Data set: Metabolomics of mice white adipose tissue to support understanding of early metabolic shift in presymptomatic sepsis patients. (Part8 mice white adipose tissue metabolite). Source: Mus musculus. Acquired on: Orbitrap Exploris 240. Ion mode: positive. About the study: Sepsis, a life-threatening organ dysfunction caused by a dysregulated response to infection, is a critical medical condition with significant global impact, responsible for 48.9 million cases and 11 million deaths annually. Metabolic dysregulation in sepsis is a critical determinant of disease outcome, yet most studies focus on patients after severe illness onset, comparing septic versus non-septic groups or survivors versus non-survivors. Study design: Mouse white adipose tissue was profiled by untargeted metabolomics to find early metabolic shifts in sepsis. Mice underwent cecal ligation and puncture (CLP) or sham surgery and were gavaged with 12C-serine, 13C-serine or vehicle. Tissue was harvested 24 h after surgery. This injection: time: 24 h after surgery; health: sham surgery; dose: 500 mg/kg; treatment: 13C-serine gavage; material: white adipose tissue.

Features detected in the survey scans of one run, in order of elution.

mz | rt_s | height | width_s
565.855 | 797 | 7.0e4 | 16
532.710 | 797 | 6.6e4 | 23
135.080 | 797 | 5.8e4 | 5
199.096 | 797 | 5.6e4 | 6
175.097 | 797 | 5.6e4 | 5
579.361 | 797 | 9.2e4 | 7
511.327 | 797 | 8.9e4 | 8
136.990 | 797 | 8.5e4 | 16
528.768 | 797 | 7.5e4 | 80
125.032 | 797 | 7.2e4 | 62
106.086 | 797 | 6.5e4 | 7
121.954 | 797 | 5.8e4 | 3
93.070 | 797 | 5.3e4 | 6
584.473 | 798 | 2.8e5 | 10
518.813 | 798 | 6.8e4 | 13
423.275 | 798 | 6.8e4 | 13
297.242 | 798 | 6.0e4 | 13
540.447 | 799 | 2.8e5 | 11
189.112 | 799 | 9.0e4 | 41
521.773 | 799 | 8.0e4 | 17
230.183 | 799 | 6.7e4 | 31
168.102 | 799 | 6.4e4 | 10
587.868 | 799 | 6.4e4 | 8
434.852 | 799 | 5.9e4 | 14
369.384 | 799 | 8.1e4 | 38
246.178 | 799 | 7.9e4 | 39
656.494 | 799 | 7.5e4 | 11
469.329 | 799 | 6.4e4 | 11
246.243 | 799 | 6.0e4 | 5
177.112 | 799 | 5.5e4 | 9
253.946 | 800 | 8.2e4 | 14
269.174 | 800 | 6.0e4 | 9
267.268 | 800 | 5.6e4 | 4
535.335 | 800 | 1.1e5 | 105
380.337 | 800 | 6.5e4 | 18
691.350 | 800 | 6.4e4 | 4
557.348 | 801 | 8.6e4 | 18
521.829 | 801 | 7.6e4 | 14
268.227 | 801 | 7.3e4 | 14
103.050 | 801 | 7.2e4 | 78
